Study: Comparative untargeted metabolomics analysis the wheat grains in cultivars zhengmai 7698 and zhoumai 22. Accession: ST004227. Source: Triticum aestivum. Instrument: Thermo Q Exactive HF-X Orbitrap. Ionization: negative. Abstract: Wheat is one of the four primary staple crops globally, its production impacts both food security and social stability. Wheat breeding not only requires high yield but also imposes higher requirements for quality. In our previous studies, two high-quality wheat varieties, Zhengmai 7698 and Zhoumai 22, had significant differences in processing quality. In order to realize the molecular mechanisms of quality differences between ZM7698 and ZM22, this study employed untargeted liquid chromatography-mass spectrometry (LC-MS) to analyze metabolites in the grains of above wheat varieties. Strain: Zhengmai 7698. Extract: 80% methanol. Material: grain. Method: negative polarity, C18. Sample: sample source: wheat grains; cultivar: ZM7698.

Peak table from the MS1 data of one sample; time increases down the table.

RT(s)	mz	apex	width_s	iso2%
329	241.010	8.0e6	24	-
329	349.127	1.5e6	3	-
329	643.205	1.4e6	3	-
329	383.114	1.2e6	3	-
329	613.192	1.1e6	4	-
329	433.209	3.8e6	15	-
329	419.170	3.1e6	5	-
329	479.123	3.1e6	9	-
329	283.086	2.6e6	5	-
329	487.105	2.6e6	4	-
329	237.081	1.8e6	3	-
329	507.073	1.2e6	3	-
329	335.135	1.2e6	7	-
329	555.092	1.2e6	2	-
329	507.151	1.1e6	4	-
330	249.062	4.2e6	6	-
330	525.256	1.9e6	6	-
330	693.205	1.5e6	5	-
330	521.089	1.5e6	4	-
330	333.110	1.4e6	4	-
330	297.101	1.2e6	4	-
330	185.037	1.0e6	3	-
331	225.113	7.5e6	4	-
331	637.178	5.2e6	5	-
331	181.050	4.8e6	5	-
331	267.072	4.6e6	5	-
331	437.167	4.5e6	6	-
331	845.252	4.0e6	5	-
331	479.214	3.1e6	8	-
331	239.014	2.2e6	60	-
331	215.013	1.9e6	47	-
331	593.188	1.6e6	5	-
331	441.177	1.3e6	5	-
331	166.026	1.2e6	3	-
331	167.107	1.1e6	4	-
331	361.094	1.1e6	3	-
331	130.086	5.5e6	5	-
331	161.081	4.0e6	5	-
331	319.094	2.7e6	7	-
331	171.006	2.0e6	67	-
331	293.101	1.5e6	4	-
331	241.119	1.4e6	5	-
331	343.083	1.3e6	4	-
331	343.119	1.3e6	4	-
331	529.230	1.2e6	5	-
331	189.113	1.1e6	9	-
331	244.988	1.1e6	6	-
331	226.106	1.1e6	2	-
332	451.068	2.6e6	9	-
332	279.085	1.4e6	3	-
332	305.124	1.3e6	4	-
332	197.082	1.2e6	5	-
332	402.185	6.0e6	9	-
332	409.281	6.0e6	7	-
332	245.093	5.9e6	5	-
332	223.097	5.6e6	4	-
332	433.151	3.9e6	5	-
332	113.060	3.5e6	4	-
332	745.237	2.0e6	5	-
332	381.192	1.9e6	4	-
332	1213.362	1.8e6	5	-
332	207.008	1.7e6	18	-
332	238.070	1.6e6	4	-
332	577.157	1.6e6	6	-
332	209.045	1.5e6	13	-
332	319.085	1.4e6	6	-
332	247.119	1.3e6	5	-
332	291.085	1.3e6	4	-
332	315.088	1.2e6	11	-
332	455.287	1.1e6	5	-
333	163.039	8.1e6	4	-
333	237.041	7.3e6	6	-
333	250.995	6.6e6	16	-
333	186.113	5.1e6	5	-
333	227.129	4.8e6	8	-
333	443.193	4.6e6	5	-
333	246.098	4.3e6	5	-
333	225.007	3.9e6	7	-
333	119.049	3.7e6	5	-
333	365.182	3.5e6	5	-
333	223.019	3.2e6	35	-
333	251.093	3.1e6	5	-
333	537.181	1.7e6	7	-
333	487.182	1.3e6	8	-
333	179.107	1.1e6	3	-
334	387.094	7.6e6	5	-
334	221.045	6.9e6	5	-
334	387.109	5.1e6	6	-
334	331.021	3.2e6	61	-
334	481.230	3.0e6	7	-
334	178.027	2.8e6	5	-
334	247.020	2.3e6	41	-
334	133.029	2.1e6	5	-
334	207.102	1.7e6	4	-
334	268.081	1.4e6	4	-
334	241.108	1.0e6	28	-
334	401.088	5.1e6	5	-
334	409.076	2.8e6	4	-
334	151.112	1.9e6	4	-
334	363.130	1.8e6	5	-
